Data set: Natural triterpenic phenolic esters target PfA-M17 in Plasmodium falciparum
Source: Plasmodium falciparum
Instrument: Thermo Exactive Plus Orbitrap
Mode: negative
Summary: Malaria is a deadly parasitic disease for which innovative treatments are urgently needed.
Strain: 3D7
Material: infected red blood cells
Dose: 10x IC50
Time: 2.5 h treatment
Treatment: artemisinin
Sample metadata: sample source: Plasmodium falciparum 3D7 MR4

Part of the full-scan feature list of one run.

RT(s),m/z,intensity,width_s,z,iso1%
1197,554.416,5.3e5,10,-,-
1197,460.330,4.9e5,7,-,-
1198,262.181,1.8e6,10,1,17
1198,399.249,1.6e6,5,1,23
1198,484.375,1.4e6,5,1,30
1198,636.495,1.4e6,5,1,37
1198,359.210,1.1e6,4,-,-
1198,321.212,9.9e5,5,-,-
1198,283.238,3.8e6,6,1,18
1198,256.191,3.3e6,7,1,17
1198,546.427,3.2e6,4,1,34
1198,408.275,2.5e6,5,1,24
1198,580.432,2.1e6,4,1,35
1198,528.401,9.3e5,5,1,29
1199,272.223,3.7e6,5,1,16
1199,254.212,1.2e6,6,-,-
1199,356.280,1.2e6,6,1,19
1200,441.296,2.1e6,7,1,21
1200,299.189,2.7e6,6,1,19
1200,333.194,2.0e6,6,1,16
1200,527.432,1.9e6,3,1,36
1200,919.228,1.0e6,6,1,50
1200,289.213,8.7e5,6,-,-
1200,293.175,6.5e5,5,-,-
1200,402.264,5.4e5,4,-,-
1201,490.364,1.2e6,6,1,35
1201,524.369,6.4e5,6,-,-
1201,307.202,7.7e5,5,-,-
1201,635.547,6.7e5,4,-,-
1201,426.297,5.3e5,14,-,-
1202,306.207,3.4e6,4,1,19
1202,425.338,3.2e6,6,1,27
1202,386.273,9.0e5,10,-,-
1202,459.111,8.0e5,6,2,53
1202,375.241,7.8e5,25,-,-
1202,439.280,7.3e5,41,-,-
1202,274.202,7.0e5,8,-,-
1202,417.275,5.5e5,21,-,-
1202,372.258,5.3e5,7,-,-
1202,297.218,3.8e6,8,1,17
1202,348.217,1.8e6,6,1,19
1202,496.411,1.5e6,4,1,26
1202,441.369,1.0e6,5,-,-
1202,284.186,8.5e5,6,-,-
1202,326.247,8.2e5,4,-,-
1202,451.280,7.6e5,40,-,-
1202,437.265,5.8e5,7,-,-
1202,407.327,5.4e5,6,-,-
1202,361.226,5.1e5,6,-,-
1202,548.442,5.0e5,6,-,-
1203,354.264,3.0e6,5,1,20
1203,403.236,2.1e6,6,1,22
1203,252.160,1.7e6,6,-,-
1203,288.217,1.6e6,5,-,-
1203,492.380,7.3e5,5,-,-
1203,407.254,6.6e5,10,-,-
1203,502.401,5.5e5,3,-,-
1204,409.306,4.4e6,5,1,24
1204,378.264,1.3e6,5,-,-
1204,358.270,1.2e6,6,-,-
1204,345.239,1.2e6,7,-,-
1204,371.246,9.4e5,6,1,37
1204,437.374,5.9e5,4,-,-
1205,304.168,1.8e6,4,1,15
1205,265.180,7.5e5,6,-,-
1205,375.249,6.8e5,8,-,-
1205,253.192,5.2e5,6,-,-
1205,335.270,2.2e6,7,1,22
1205,423.286,1.4e6,25,1,23
1205,526.385,1.2e6,6,1,25
1205,495.343,7.0e5,7,-,-
1205,389.265,6.4e5,17,-,-
1205,414.313,5.9e5,5,-,-
1205,281.175,5.0e5,5,-,-
1206,302.233,2.8e6,4,1,16
1206,465.369,1.8e6,5,1,28
1206,264.196,1.8e6,15,1,17
1206,451.353,1.1e6,7,1,30
1206,344.199,9.9e5,4,-,-
1206,386.291,8.0e5,6,-,-
1206,493.327,7.9e5,10,-,-
1206,350.280,6.1e5,6,-,-
1206,457.400,5.4e5,18,-,-
1206,554.525,1.4e6,6,1,37
1206,372.286,1.4e6,6,1,21
1206,386.302,8.3e5,11,-,-
1207,358.259,3.0e6,7,1,20
1207,479.384,1.9e6,7,1,29
1207,584.463,6.5e5,4,1,36
1207,640.489,1.2e6,4,1,35
1208,592.432,6.5e5,7,-,-
1208,526.458,5.2e5,12,-,-
1209,361.270,3.5e6,4,1,18
1209,365.280,3.0e6,9,1,19
1209,706.536,1.7e6,4,1,42
1209,461.301,1.3e6,6,1,30
1209,625.478,9.8e5,4,1,32
1209,339.301,9.6e5,9,-,-
1209,413.337,9.6e5,8,1,26
1209,446.273,9.4e5,5,-,-
1209,650.510,7.4e5,4,-,-
1209,636.494,6.3e5,8,-,-
1209,694.536,5.8e5,6,-,-
1209,569.452,5.6e5,6,-,-
1209,439.272,5.5e5,6,-,-
1209,401.257,3.1e6,5,1,21
1209,411.358,3.0e6,6,-,-
1209,320.199,1.9e6,10,1,18
1209,347.233,1.4e6,7,1,23
1209,692.520,7.4e5,6,-,-
1209,301.249,5.2e5,4,-,-
1210,292.191,3.9e6,6,1,19
1210,447.335,1.4e6,5,1,27
1210,373.262,1.1e6,6,-,-
1210,430.327,8.0e5,13,-,-
1211,338.270,1.5e6,8,1,22
1211,465.296,1.3e6,12,1,26
1211,391.273,1.3e6,6,-,-
1211,471.379,1.3e6,7,1,29
1211,623.463,1.1e6,5,1,32
1211,373.234,1.1e6,10,-,-
1211,346.239,1.1e6,7,-,-
1211,412.362,7.4e5,6,-,-
1211,460.330,7.2e5,5,-,-
1211,433.270,5.3e5,11,-,-
1211,453.296,1.8e6,7,1,26
1211,378.264,1.4e6,4,1,24
1211,328.248,1.4e6,7,-,-
1211,313.213,1.4e6,9,1,20
1211,654.541,9.4e5,4,-,-
1211,433.344,9.1e5,5,-,-
1211,567.437,8.6e5,9,-,-
1211,251.176,6.8e5,5,-,-
1211,457.327,6.0e5,53,-,-
1211,447.286,5.4e5,19,-,-
1211,327.264,5.2e5,7,-,-
1212,509.358,2.0e6,6,1,32
1212,484.375,1.3e6,5,-,-
1212,562.421,1.2e6,3,1,32
1212,367.212,6.3e5,4,-,-
1213,371.291,5.1e6,11,1,20
1213,370.259,2.6e6,9,1,18
1213,448.306,1.4e6,4,1,34
1213,391.260,7.6e5,7,-,-
1213,312.181,6.4e5,25,-,-
1213,424.306,6.2e5,4,-,-
1213,341.225,5.8e5,4,-,-
1213,311.270,5.8e5,5,-,-
1213,400.233,5.6e5,4,-,-
1213,429.369,5.1e5,8,-,-
1213,302.233,2.3e6,6,1,15
1213,288.217,2.3e6,6,1,18
1213,405.275,1.6e6,21,1,26
1213,330.264,8.1e5,6,-,-
1213,482.359,8.0e5,6,-,-
1213,334.286,6.4e5,7,-,-
1213,553.421,6.3e5,4,-,-
1213,464.301,5.7e5,6,-,-
1213,432.286,5.5e5,4,-,-
1214,270.207,4.7e6,7,1,17
1214,326.221,6.6e5,6,-,-
1214,465.369,3.2e6,5,1,31
1214,380.243,2.0e6,5,1,24
1214,455.312,1.4e6,28,1,24
1214,398.290,8.9e5,30,-,-
1214,277.228,7.7e5,4,-,-
1214,596.427,6.1e5,7,-,-
1215,398.254,4.1e6,10,1,23
1215,429.296,3.9e6,8,1,27
1215,401.301,2.8e6,7,1,25
1215,405.252,2.4e6,7,1,19
1215,412.270,2.2e6,6,1,25
1215,416.264,1.9e6,8,1,22
1215,422.290,7.5e5,7,-,-
1215,455.421,6.9e5,12,-,-
1215,447.322,6.4e5,5,-,-
1215,491.288,5.7e5,8,-,-
1215,370.271,5.5e5,6,-,-
1215,551.442,5.1e5,5,-,-
1215,408.275,2.9e6,5,1,24
1215,533.431,2.0e6,4,1,37
1215,349.249,1.6e6,27,-,-
1215,361.249,1.4e6,12,-,-
1215,310.238,1.3e6,6,1,21
1215,537.426,1.1e6,4,1,34
1215,493.364,9.7e5,7,1,28
1215,252.160,9.1e5,7,-,-
1215,497.322,7.3e5,7,-,-
1215,515.332,7.1e5,7,-,-
1215,497.395,5.6e5,8,-,-
1215,551.478,5.1e5,4,-,-
1216,354.264,4.4e6,6,1,20
1216,362.253,5.7e5,6,-,-
1216,549.426,5.7e5,4,-,-
1216,350.233,4.3e6,5,1,21
1216,302.188,3.9e6,4,1,19
1216,309.254,3.9e6,5,1,20
1216,345.231,3.5e6,4,1,18
1216,371.254,2.7e6,8,1,20
1216,473.278,1.9e6,6,1,23
1216,437.301,1.7e6,52,1,26
1216,444.307,6.9e5,6,-,-
1216,511.410,6.1e5,4,-,-
1216,347.210,6.0e5,4,-,-
1217,463.317,3.7e6,6,1,25
1217,335.210,3.2e6,4,1,15
1217,387.286,2.0e6,13,1,25
1217,469.327,1.8e6,14,1,22
1217,296.222,1.6e6,14,1,23
1217,439.272,1.3e6,4,1,23
1217,360.253,6.2e5,4,-,-
1217,377.257,6.0e5,6,-,-
1218,353.317,9.4e5,7,-,-
1218,401.265,8.7e5,6,-,-
1219,619.435,3.8e6,4,1,39
1220,410.302,7.5e5,6,-,-
1220,435.285,2.3e6,9,1,28
1220,568.541,9.1e5,7,1,38
1220,434.290,6.2e5,6,-,-
1221,411.358,1.7e6,6,1,27
1221,329.244,1.3e6,6,1,17
1221,433.246,1.2e6,6,1,19
1221,443.384,7.8e5,6,-,-
1221,385.306,1.7e6,7,1,20
1221,466.364,1.5e6,4,1,32
1221,421.270,1.1e6,12,1,24
1222,297.254,5.0e6,4,1,18
1222,333.231,4.4e6,4,-,-
1222,326.306,2.6e6,48,-,-
1222,335.228,1.4e6,5,1,18
1223,262.181,3.7e6,4,1,17
1223,340.212,2.2e6,13,1,22
1223,461.301,1.6e6,9,1,26
1223,479.312,9.2e5,26,1,30
1223,368.199,7.2e5,4,-,-
1223,297.152,6.8e5,7,-,-
1223,469.436,6.6e5,11,1,29
1223,407.279,6.4e5,4,-,-
1223,332.223,4.8e6,7,1,13
1223,288.217,9.6e5,10,-,-
1223,381.312,5.1e5,8,-,-
1224,375.241,1.8e6,5,1,21
1224,465.296,1.6e6,6,1,26
1224,279.243,8.9e5,4,-,-
1224,568.468,8.5e5,4,1,35
1224,553.421,7.5e5,4,1,28
1224,437.337,2.5e6,6,1,29
1224,481.400,2.4e6,10,1,30
1224,308.223,1.4e6,7,1,20
1224,610.478,1.1e6,4,1,34
1224,624.494,1.1e6,4,1,39
1224,640.489,9.8e5,4,1,40
1224,364.260,5.7e5,6,-,-
1225,376.231,2.3e6,5,1,11
1225,375.235,1.1e6,5,-,-
1225,570.447,9.1e5,4,1,34
1225,331.228,6.1e5,4,-,-
1225,323.270,5.9e5,13,-,-
1225,263.165,1.7e6,11,-,-
1225,347.233,9.9e5,6,1,23
1225,279.232,8.2e5,10,-,-
1225,265.180,5.5e5,8,-,-
1226,336.254,1.1e6,21,-,-
1226,400.270,6.8e5,10,-,-
1226,415.353,6.0e5,6,-,-
1227,431.291,5.5e5,8,-,-
1227,405.312,5.5e5,31,-,-
1228,343.296,3.2e6,5,1,21
1228,368.243,3.0e6,6,1,20
1228,267.207,2.5e6,7,1,18
1228,375.264,2.4e6,8,1,29
1228,331.260,7.8e5,5,-,-
1229,397.306,3.9e6,6,1,23
1229,414.333,2.6e6,5,1,26
1229,250.181,1.4e6,12,1,20
1229,354.312,1.1e6,4,1,25
1229,467.312,1.1e6,8,1,27
1229,393.348,1.1e6,5,1,28
1229,378.337,7.1e5,6,-,-
1229,414.313,6.6e5,6,-,-
1229,425.338,3.4e6,5,1,25
1229,407.291,2.5e6,6,1,25
1229,390.289,1.4e6,5,-,-
1229,373.262,1.2e6,5,1,19
1229,346.202,8.3e5,7,-,-
1229,428.264,5.9e5,10,-,-
1230,340.249,4.2e6,11,1,21
1230,320.222,1.8e6,6,1,22
1230,371.327,8.8e5,5,1,25
1230,427.236,5.8e5,4,-,-
1230,414.297,2.0e6,7,1,20
1230,401.257,1.1e6,7,-,-
1230,447.307,6.0e5,8,-,-
1230,321.218,5.9e5,6,-,-
1230,320.199,5.4e5,5,-,-
1231,302.233,3.6e6,5,1,16
1231,365.280,2.7e6,6,1,23
1232,298.238,1.4e6,7,1,17
1232,422.291,1.0e6,11,1,29
1233,523.374,4.5e6,5,1,31
1233,349.249,2.8e6,6,1,21
1233,281.223,7.5e5,8,-,-
1233,535.374,6.6e5,6,1,26
1233,410.291,5.4e5,7,-,-
1233,676.161,1.0e6,9,1,37
1234,269.212,8.9e5,5,-,-
1234,477.333,8.5e5,7,1,27
1234,389.280,7.5e5,7,1,32
1234,419.291,1.6e6,23,-,-
1234,416.265,1.3e6,7,1,25
1234,307.239,1.0e6,6,1,21
1234,254.248,9.1e5,5,-,-
1234,463.300,5.3e5,5,-,-
1234,407.268,5.0e5,7,-,-
1235,346.259,4.5e6,5,1,18
1236,309.174,1.2e6,5,-,-
1236,454.328,8.5e5,7,1,26
1236,366.264,7.6e5,17,-,-
1236,491.348,5.7e5,8,-,-
1236,461.322,5.5e5,5,-,-
1237,453.333,2.5e6,15,1,23
1237,401.301,2.5e6,7,1,23
1237,331.239,6.4e5,6,-,-
1237,316.249,6.3e5,5,-,-
1237,511.374,6.1e5,15,1,30
1238,455.385,3.9e6,6,1,28
1238,385.342,3.5e6,5,1,25
1238,370.259,2.6e6,6,1,20
1238,476.385,1.2e6,6,1,34
1238,403.236,1.0e6,7,1,23
1238,440.312,5.6e5,5,-,-
1238,353.280,4.2e6,6,1,21
1238,389.257,2.5e6,6,1,19
1238,383.291,2.3e6,15,1,23
1238,355.296,2.1e6,8,1,22
1238,449.301,1.6e6,6,1,28
1238,252.160,1.2e6,5,1,14
1238,447.359,8.4e5,8,-,-
1238,406.236,7.1e5,6,-,-
1238,321.218,5.9e5,8,-,-
1238,310.238,5.9e5,9,-,-
1238,537.390,5.2e5,35,-,-
1239,321.254,7.8e5,5,-,-
1239,443.312,7.2e5,48,1,23
1239,455.421,2.1e6,10,1,27
1239,452.385,1.7e6,6,1,29
1239,370.278,1.1e6,8,-,-
1240,415.317,3.7e6,9,1,21
1240,361.262,3.6e6,6,1,19
1240,348.254,2.7e6,7,1,23
1240,302.233,2.1e6,4,1,17
1241,325.285,3.0e6,5,1,21
1241,413.337,1.0e6,6,1,22
1241,445.306,9.8e5,6,1,24
1241,388.225,9.5e5,6,1,21
1241,440.301,6.3e5,6,-,-
1241,386.291,4.4e6,6,1,22
1241,471.379,1.1e6,7,1,31
1242,523.374,5.2e6,6,1,32
1243,387.286,1.5e6,8,1,17
1243,311.168,1.1e6,8,1,18
1243,379.296,8.6e5,17,1,24
1243,271.227,7.6e5,6,-,-
1244,357.239,2.1e6,5,1,20
1244,262.181,2.0e6,5,1,17
1244,256.191,1.3e6,6,1,17
1244,353.317,8.5e5,8,1,27
1244,353.200,6.5e5,5,-,-
1245,481.400,2.5e6,7,1,29
1245,354.264,2.3e6,8,1,22
1245,379.260,1.3e6,6,1,23
1245,439.281,1.0e6,6,1,27
1245,439.353,5.0e5,10,-,-
1245,459.299,1.2e6,15,1,26
1245,536.406,5.0e5,13,-,-
1246,400.325,1.2e6,14,-,-
1246,466.364,1.0e6,6,1,29
1246,421.379,7.6e5,15,1,29
1246,451.353,7.2e5,9,1,31
1247,473.322,5.3e5,8,-,-
1247,470.359,5.2e5,11,-,-
1247,439.317,3.3e6,10,1,26
1247,449.301,2.7e6,6,1,26
1247,596.572,7.5e5,5,1,38
1247,389.290,6.0e5,9,-,-
1247,493.364,5.7e5,23,1,28
1248,322.238,1.5e6,9,1,19
1248,373.306,8.8e5,6,1,24
1248,745.501,7.6e5,43,1,47
1248,321.231,7.3e5,5,-,-
1248,485.278,5.1e5,6,-,-
1248,399.322,4.5e6,15,-,-
1248,352.248,2.6e6,6,1,21
1248,447.307,1.5e6,9,1,30
1248,403.296,1.2e6,9,1,25
1248,714.506,9.5e5,68,1,42
1248,363.265,6.6e5,18,-,-
1248,359.291,6.4e5,10,-,-
1248,293.187,6.2e5,5,-,-
1249,264.196,1.9e6,5,1,16
